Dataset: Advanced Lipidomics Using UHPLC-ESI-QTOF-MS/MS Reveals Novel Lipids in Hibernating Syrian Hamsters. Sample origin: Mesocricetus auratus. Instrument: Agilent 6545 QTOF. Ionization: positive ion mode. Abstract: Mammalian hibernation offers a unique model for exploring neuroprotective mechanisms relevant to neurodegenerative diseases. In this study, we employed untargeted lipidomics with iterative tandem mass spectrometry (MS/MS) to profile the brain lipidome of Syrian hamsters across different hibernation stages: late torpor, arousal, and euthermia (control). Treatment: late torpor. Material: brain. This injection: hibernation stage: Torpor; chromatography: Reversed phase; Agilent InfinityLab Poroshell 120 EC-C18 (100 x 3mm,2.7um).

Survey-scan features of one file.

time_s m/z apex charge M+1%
753 1056.799 1.7e3 - -
753 393.297 8.3e2 - -
753 698.626 8.3e2 - -
754 732.617 4.7e3 1 46
754 753.547 2.2e3 - -
754 856.710 2.0e3 1 42
754 739.639 1.7e3 - -
754 853.747 1.6e3 - -
754 839.739 1.1e3 - -
754 1032.796 8.2e2 - -
754 804.684 7.4e2 - -
755 984.799 3.6e3 1 80
755 1043.851 3.0e3 - -
755 1068.867 2.7e3 1 74
755 1010.815 2.6e3 1 54
755 867.763 1.5e3 1 52
756 1202.332 3.4e3 1 113
756 1100.873 1.7e3 - -
756 898.726 1.2e3 1 78
756 921.862 8.6e2 - -
756 635.644 8.3e2 - -
756 751.656 7.9e2 - -
756 920.863 7.5e2 - -
757 800.714 1.9e3 1 53
757 639.613 1.0e3 - -
757 868.746 9.3e2 - -
758 737.555 3.3e3 1 54
758 865.761 3.1e3 - -
758 855.704 2.2e3 - -
758 930.763 1.5e3 1 60
758 846.694 1.1e3 1 57
758 894.692 1.1e3 - -
758 389.397 9.9e2 - -
758 780.750 8.7e2 - -
759 652.644 2.6e3 1 34
759 710.712 2.4e3 - -
759 465.388 8.2e2 - -
760 1185.392 2.2e3 1 57
760 1183.393 1.8e3 1 94
760 754.737 1.7e3 1 59
